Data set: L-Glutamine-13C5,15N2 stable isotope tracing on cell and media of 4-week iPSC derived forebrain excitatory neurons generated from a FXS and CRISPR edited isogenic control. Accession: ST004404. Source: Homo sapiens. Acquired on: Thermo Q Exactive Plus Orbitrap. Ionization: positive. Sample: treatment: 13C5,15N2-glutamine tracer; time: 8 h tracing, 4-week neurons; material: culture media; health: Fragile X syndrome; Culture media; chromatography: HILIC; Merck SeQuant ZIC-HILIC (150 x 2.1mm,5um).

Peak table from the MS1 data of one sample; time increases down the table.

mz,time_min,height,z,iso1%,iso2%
297.242,10.03,3.9e4,-,-,-
823.928,10.05,1.3e5,-,-,-
823.761,10.05,1.1e5,-,-,-
684.255,10.05,6.3e4,-,-,-
268.212,10.05,5.1e4,-,-,-
164.082,10.05,5.0e4,-,-,-
278.910,10.05,4.8e4,-,-,-
228.171,10.08,5.8e4,-,-,-
278.063,10.08,5.2e4,-,-,-
164.092,10.08,5.2e4,-,-,-
155.107,10.08,4.6e4,-,-,-
119.090,10.08,4.5e4,-,-,-
300.892,10.08,4.2e4,-,-,-
79.022,10.10,6.1e5,-,-,-
618.073,10.10,4.7e5,-,-,-
706.512,10.10,2.2e5,-,-,-
705.795,10.10,1.7e5,-,-,-
283.019,10.10,1.6e5,-,-,-
127.039,10.10,1.3e5,-,-,-
744.082,10.10,8.9e4,-,-,-
225.016,10.10,8.9e4,-,-,-
206.067,10.10,6.1e4,-,-,-
617.948,10.13,4.5e5,-,-,-
706.225,10.13,3.2e5,-,-,-
705.939,10.13,3.1e5,-,-,-
431.102,10.13,2.4e5,-,-,-
447.039,10.13,1.9e5,-,-,-
449.077,10.13,1.9e5,-,-,-
190.107,10.13,1.8e5,-,-,-
432.113,10.13,1.6e5,-,-,-
414.162,10.13,1.5e5,-,-,-
823.426,10.13,1.2e5,-,-,-
430.105,10.13,9.7e4,-,-,-
393.709,10.13,9.0e4,-,-,-
634.179,10.13,8.5e4,-,-,-
237.164,10.13,6.3e4,-,-,-
254.175,10.13,6.1e4,-,-,-
363.151,10.13,5.7e4,-,-,-
159.076,10.13,5.6e4,-,-,-
123.067,10.13,4.7e4,-,-,-
122.060,10.13,4.4e4,-,-,-
427.095,10.15,8.7e5,1,21,9
87.092,10.15,7.9e5,-,-,-
618.199,10.15,3.3e5,-,-,-
149.057,10.15,2.5e5,1,20,-
404.203,10.15,1.6e5,-,-,-
823.595,10.15,1.6e5,-,-,-
617.697,10.15,1.3e5,-,-,-
392.166,10.15,9.6e4,-,-,-
433.109,10.15,9.6e4,-,-,-
333.094,10.15,7.8e4,-,-,-
446.117,10.15,6.4e4,-,-,-
156.991,10.15,6.3e4,-,-,-
85.042,10.15,4.9e4,-,-,-
310.115,10.17,7.1e5,-,-,-
102.055,10.17,6.9e5,-,-,-
263.087,10.17,6.4e5,1,14,-
158.045,10.17,6.1e5,-,-,-
269.077,10.17,4.6e5,-,-,-
355.173,10.17,4.3e5,-,-,-
706.368,10.17,3.9e5,-,-,-
308.108,10.17,3.7e5,1,21,-
153.077,10.17,3.4e5,-,-,-
353.166,10.17,2.6e5,-,-,-
171.077,10.17,2.6e5,-,-,-
356.169,10.17,2.4e5,-,-,-
88.040,10.17,2.1e5,-,-,-
154.074,10.17,2.0e5,-,-,-
245.077,10.17,2.0e5,-,-,-
136.040,10.17,1.6e5,-,-,-
378.187,10.17,1.4e5,-,-,-
354.162,10.17,1.4e5,-,-,-
70.130,10.17,1.1e5,-,-,-
475.203,10.17,1.0e5,-,-,-
185.056,10.17,8.9e4,-,-,-
330.090,10.17,8.8e4,-,-,-
221.150,10.17,8.7e4,-,-,-
637.185,10.17,8.0e4,-,-,-
176.092,10.17,7.7e4,-,-,-
548.188,10.17,6.9e4,-,-,-
223.071,10.17,6.4e4,-,-,-
157.061,10.17,6.1e4,-,-,-
85.029,10.17,6.0e4,-,-,-
269.169,10.17,5.9e4,-,-,-
112.040,10.17,5.8e4,-,-,-
197.129,10.17,5.5e4,-,-,-
469.021,10.17,5.4e4,-,-,-
87.538,10.17,5.3e4,-,-,-
81.616,10.17,5.2e4,-,-,-
311.111,10.20,4.1e5,-,-,-
617.823,10.20,3.5e5,2,60,-
241.082,10.20,3.5e5,-,-,-
609.189,10.20,2.2e5,1,30,-
151.071,10.20,2.0e5,-,-,-
309.104,10.20,2.0e5,-,-,-
277.103,10.20,1.6e5,-,-,-
408.161,10.20,1.5e5,-,-,-
332.097,10.20,1.5e5,-,-,-
636.187,10.20,1.2e5,-,-,-
653.153,10.20,1.1e5,-,-,-
195.077,10.20,9.4e4,-,-,-
76.274,10.20,9.2e4,-,-,-
538.168,10.20,8.1e4,-,-,-
217.082,10.20,7.7e4,-,-,-
420.161,10.20,6.6e4,-,-,-
152.068,10.20,6.3e4,-,-,-
115.051,10.20,5.4e4,-,-,-
168.102,10.20,3.9e4,-,-,-
223.119,10.22,5.5e5,-,-,-
706.082,10.22,3.7e5,-,-,-
349.062,10.22,2.0e5,-,-,-
305.116,10.22,2.0e5,-,-,-
350.178,10.22,1.6e5,-,-,-
366.150,10.22,1.5e5,-,-,-
706.655,10.22,1.1e5,-,-,-
244.098,10.22,9.0e4,-,-,-
425.044,10.22,7.8e4,-,-,-
140.071,10.22,7.7e4,-,-,-
442.147,10.22,6.3e4,-,-,-
429.279,10.22,5.1e4,-,-,-
173.092,10.22,5.0e4,-,-,-
134.071,10.22,4.8e4,-,-,-
314.269,10.22,4.4e4,-,-,-
345.087,10.22,4.1e4,-,-,-
618.449,10.25,1.3e5,-,-,-
708.511,10.25,9.3e4,-,-,-
123.081,10.25,6.8e4,-,-,-
400.244,10.25,6.7e4,-,-,-
453.343,10.25,6.5e4,-,-,-
106.053,10.25,6.5e4,-,-,-
134.118,10.27,5.5e5,1,8,-
75.094,10.27,5.6e4,-,-,-
244.033,10.27,5.2e4,-,-,-
198.128,10.27,4.8e4,-,-,-
243.074,10.27,4.2e4,-,-,-
142.948,10.29,4.1e5,-,-,-
358.876,10.29,6.5e4,-,-,-
84.064,10.29,3.6e4,-,-,-
164.930,10.32,9.5e4,-,-,-
380.858,10.32,8.8e4,-,-,-
301.147,10.32,5.3e4,-,-,-
191.180,10.32,4.8e4,-,-,-
215.158,10.32,4.7e4,-,-,-
220.118,10.32,4.6e4,-,-,-
291.082,10.34,3.0e5,-,-,-
134.045,10.34,1.7e5,-,-,-
262.907,10.34,1.6e5,-,-,-
313.064,10.34,1.0e5,-,-,-
158.922,10.34,5.4e4,-,-,-
237.164,10.34,5.0e4,-,-,-
336.140,10.37,3.8e5,1,17,-
214.960,10.37,1.6e5,-,-,-
183.975,10.37,1.2e5,-,-,-
300.892,10.37,9.0e4,-,-,-
220.925,10.37,7.5e4,-,-,-
414.884,10.37,5.1e4,-,-,-
127.123,10.37,5.0e4,-,-,-
746.098,10.37,5.0e4,-,-,-
201.973,10.37,4.8e4,-,-,-
184.133,10.37,4.5e4,-,-,-
259.957,10.37,3.5e4,-,-,-
379.916,10.39,7.7e4,-,-,-
290.146,10.39,6.2e4,-,-,-
76.040,10.39,5.2e4,-,-,-
205.004,10.39,4.5e4,-,-,-
398.265,10.39,4.2e4,-,-,-
206.056,10.39,3.6e4,-,-,-
484.277,10.42,8.9e4,-,-,-
215.094,10.42,4.4e4,-,-,-
309.227,10.42,4.2e4,-,-,-
226.180,10.42,3.9e4,-,-,-
323.145,10.44,6.1e5,1,10,-
340.081,10.44,2.4e5,-,-,-
175.144,10.44,1.1e5,-,-,-
212.084,10.44,7.7e4,-,-,-
195.113,10.44,3.3e4,-,-,-
286.958,10.46,4.4e4,-,-,-
358.233,10.46,4.1e4,-,-,-
284.961,10.46,3.5e4,-,-,-
657.123,10.49,7.7e4,-,-,-
128.954,10.49,5.7e4,-,-,-
250.051,10.49,5.6e4,-,-,-
113.060,10.49,4.1e4,-,-,-
168.113,10.49,3.8e4,-,-,-
225.196,10.49,3.2e4,-,-,-
238.038,10.51,1.2e5,-,-,-
168.069,10.51,5.1e4,-,-,-
311.269,10.51,4.6e4,-,-,-
76.076,10.54,3.0e5,-,-,-
212.085,10.54,9.4e4,-,-,-
621.173,10.54,6.7e4,-,-,-
115.089,10.54,5.8e4,-,-,-
195.088,10.54,5.0e4,-,-,-
178.086,10.54,3.4e4,-,-,-
203.150,10.56,4.6e5,1,11,-
228.171,10.56,5.5e4,-,-,-
186.197,10.56,4.9e4,-,-,-
168.123,10.56,4.5e4,-,-,-
164.107,10.56,4.5e4,-,-,-
268.212,10.56,3.5e4,-,-,-
827.922,10.58,2.5e5,3,129,-
621.319,10.58,2.0e5,-,-,-
638.152,10.58,1.0e5,-,-,-
106.053,10.58,6.2e4,-,-,-
188.092,10.58,5.3e4,-,-,-
191.180,10.58,4.0e4,-,-,-
709.934,10.61,5.3e5,-,-,-
709.791,10.61,4.0e5,-,-,-
828.088,10.61,3.0e5,3,88,-
188.176,10.61,2.9e5,-,-,-
640.159,10.61,1.8e5,-,-,-
709.648,10.61,1.6e5,1,63,-
639.150,10.61,7.5e4,-,-,-
302.146,10.61,6.8e4,-,-,-
257.153,10.61,6.8e4,-,-,-
270.148,10.61,5.8e4,-,-,-
120.102,10.61,5.8e4,-,-,-
314.269,10.61,5.4e4,-,-,-
206.152,10.61,4.4e4,-,-,-
710.221,10.63,4.6e5,-,-,-
136.064,10.63,3.6e5,-,-,-
280.169,10.63,1.9e5,-,-,-
710.507,10.63,1.4e5,-,-,-
248.076,10.63,1.1e5,-,-,-
212.085,10.63,9.1e4,-,-,-
179.118,10.63,4.6e4,-,-,-
160.181,10.63,4.5e4,-,-,-
182.081,10.63,4.3e4,-,-,-
129.055,10.63,4.1e4,-,-,-
710.078,10.66,6.5e5,-,-,-
710.364,10.66,3.3e5,-,-,-
212.091,10.66,1.5e5,-,-,-
308.083,10.66,1.2e5,-,-,-
277.103,10.66,8.1e4,-,-,-
285.200,10.66,5.4e4,-,-,-
326.280,10.66,4.1e4,-,-,-
115.070,10.66,3.9e4,-,-,-
635.142,10.68,4.5e5,1,56,28
309.592,10.68,3.4e5,2,50,-
262.051,10.68,9.8e4,-,-,-
621.694,10.68,8.4e4,-,-,-
312.099,10.68,7.1e4,-,-,-
279.102,10.68,4.2e4,-,-,-
105.074,10.68,4.2e4,-,-,-
220.118,10.68,3.8e4,-,-,-
489.133,10.68,3.8e4,-,-,-
734.106,10.68,3.7e4,-,-,-
307.083,10.71,8.3e5,2,38,-
623.194,10.71,2.1e5,-,-,-
622.185,10.71,2.0e5,-,-,-
308.589,10.71,1.8e5,-,-,-
670.079,10.71,1.5e5,-,-,-
309.087,10.71,1.5e5,-,-,-
641.157,10.71,1.3e5,1,41,-
162.113,10.71,1.3e5,-,-,-
827.754,10.71,1.1e5,-,-,-
674.096,10.71,8.3e4,-,-,-
676.092,10.71,7.3e4,-,-,-
314.105,10.71,5.7e4,-,-,-
189.123,10.71,5.1e4,-,-,-
311.101,10.71,4.9e4,-,-,-
203.184,10.71,4.3e4,-,-,-
651.113,10.71,3.9e4,-,-,-
309.166,10.73,2.7e5,-,-,-
263.087,10.73,2.0e5,-,-,-
624.191,10.73,2.0e5,1,44,-
669.079,10.73,1.9e5,-,-,-
621.444,10.73,1.6e5,-,-,-
711.126,10.73,1.5e5,1,60,39
671.075,10.73,1.5e5,1,62,-
484.117,10.73,1.3e5,-,-,-
245.077,10.73,9.2e4,-,-,-
675.095,10.73,6.4e4,-,-,-
306.075,10.73,5.7e4,-,-,-
148.074,10.73,4.8e4,-,-,-
173.165,10.73,4.4e4,-,-,-
717.141,10.73,4.3e4,-,-,-
328.296,10.73,4.2e4,-,-,-
164.128,10.75,5.0e5,-,-,-
249.072,10.75,3.1e5,-,-,-
309.095,10.75,7.2e4,-,-,-
733.107,10.75,6.8e4,-,-,-
212.105,10.75,6.5e4,-,-,-
185.184,10.75,4.3e4,-,-,-
186.149,10.75,4.0e4,-,-,-
228.123,10.75,3.6e4,-,-,-
211.108,10.78,5.1e4,-,-,-
85.040,10.78,5.0e4,-,-,-
117.091,10.78,3.4e4,-,-,-
166.015,10.80,7.0e4,-,-,-
502.999,10.80,6.5e4,-,-,-
244.024,10.80,6.3e4,-,-,-
240.143,10.80,4.5e4,-,-,-
209.154,10.80,4.4e4,-,-,-
300.974,10.80,4.3e4,-,-,-
258.243,10.80,3.4e4,-,-,-
224.112,10.83,2.5e5,-,-,-
142.939,10.83,1.5e5,-,-,-
183.965,10.83,8.0e4,-,-,-
262.888,10.83,5.5e4,-,-,-
755.090,10.83,4.6e4,-,-,-
188.116,10.83,4.2e4,-,-,-
107.071,10.83,3.7e4,-,-,-
222.127,10.83,3.5e4,-,-,-
388.181,10.85,1.4e5,-,-,-
485.973,10.85,1.3e5,1,28,-
502.003,10.85,1.2e5,-,-,-
548.970,10.85,5.3e4,-,-,-
375.224,10.85,4.2e4,-,-,-
252.159,10.85,3.4e4,-,-,-
484.976,10.87,2.0e5,-,-,-
99.092,10.87,2.0e5,-,-,-
164.921,10.87,8.2e4,-,-,-
547.972,10.87,6.6e4,-,-,-
506.959,10.87,6.0e4,-,-,-
173.092,10.87,4.6e4,-,-,-
222.105,10.87,4.0e4,-,-,-
172.112,10.87,3.9e4,-,-,-
159.100,10.87,3.9e4,-,-,-
98.985,10.87,3.8e4,-,-,-
268.212,10.90,4.3e4,-,-,-
194.154,10.90,4.3e4,-,-,-
212.128,10.90,3.9e4,-,-,-
135.117,10.90,3.7e4,-,-,-
236.998,10.92,7.4e4,-,-,-
256.030,10.92,4.0e4,-,-,-
182.081,10.92,4.0e4,-,-,-
113.060,10.92,3.9e4,-,-,-
197.092,10.92,3.3e4,-,-,-
297.057,10.95,5.8e4,-,-,-
254.175,10.95,4.3e4,-,-,-
223.169,10.95,3.6e4,-,-,-
278.910,10.97,5.9e4,-,-,-
98.080,10.97,4.7e4,-,-,-
226.180,10.97,4.3e4,-,-,-
243.026,10.99,5.9e4,-,-,-
191.093,10.99,4.5e4,-,-,-
237.164,10.99,4.1e4,-,-,-
200.165,10.99,4.0e4,-,-,-
279.102,10.99,4.0e4,-,-,-
117.091,10.99,3.1e4,-,-,-
379.916,11.02,7.1e4,-,-,-
218.150,11.02,5.7e4,-,-,-
386.061,11.02,5.2e4,-,-,-
195.088,11.02,5.0e4,-,-,-
149.096,11.02,4.1e4,-,-,-
151.035,11.02,3.6e4,-,-,-
444.032,11.04,8.4e4,-,-,-
238.180,11.04,4.8e4,-,-,-
83.050,11.04,4.2e4,-,-,-
182.024,11.04,4.0e4,-,-,-
606.085,11.07,7.7e4,-,-,-
400.970,11.07,7.3e4,-,-,-
440.962,11.07,6.0e4,-,-,-
127.039,11.07,5.1e4,-,-,-
286.958,11.07,4.8e4,-,-,-
400.941,11.07,4.6e4,-,-,-
174.149,11.07,4.1e4,-,-,-
143.118,11.07,4.0e4,-,-,-
155.093,11.07,3.9e4,-,-,-
340.268,11.07,3.8e4,-,-,-
362.985,11.09,2.7e5,-,-,-
284.197,11.09,2.7e5,-,-,-
298.187,11.09,2.6e5,-,-,-
322.993,11.09,1.9e5,-,-,-
406.949,11.09,8.8e4,-,-,-
168.102,11.09,6.4e4,-,-,-
380.858,11.09,6.4e4,-,-,-
240.925,11.09,3.4e4,-,-,-
384.967,11.12,2.6e5,-,-,-
341.003,11.12,1.0e5,-,-,-
108.056,11.12,6.0e4,-,-,-
556.138,11.12,3.8e4,-,-,-
173.092,11.12,3.7e4,-,-,-
204.124,11.12,3.5e4,-,-,-
483.992,11.14,1.0e5,-,-,-
212.087,11.14,6.2e4,-,-,-
357.934,11.14,6.0e4,-,-,-
627.200,11.14,4.8e4,-,-,-
226.180,11.14,4.7e4,-,-,-
211.108,11.14,4.5e4,-,-,-
275.935,11.14,4.0e4,-,-,-
215.094,11.14,3.8e4,-,-,-
220.118,11.16,4.7e4,-,-,-
365.207,11.16,3.8e4,-,-,-
330.073,11.16,3.7e4,-,-,-
166.123,11.19,6.0e4,-,-,-
165.071,11.19,4.4e4,-,-,-
177.090,11.21,5.4e4,-,-,-
300.892,11.24,1.3e5,-,-,-
382.866,11.24,6.4e4,-,-,-
710.077,11.24,5.8e4,-,-,-
105.034,11.24,3.6e4,-,-,-
106.053,11.26,6.5e4,-,-,-
300.983,11.28,1.2e5,-,-,-
316.961,11.28,3.8e4,-,-,-
179.118,11.28,3.4e4,-,-,-
168.069,11.28,3.3e4,-,-,-
262.907,11.31,2.5e5,-,-,-
81.070,11.31,5.8e4,-,-,-
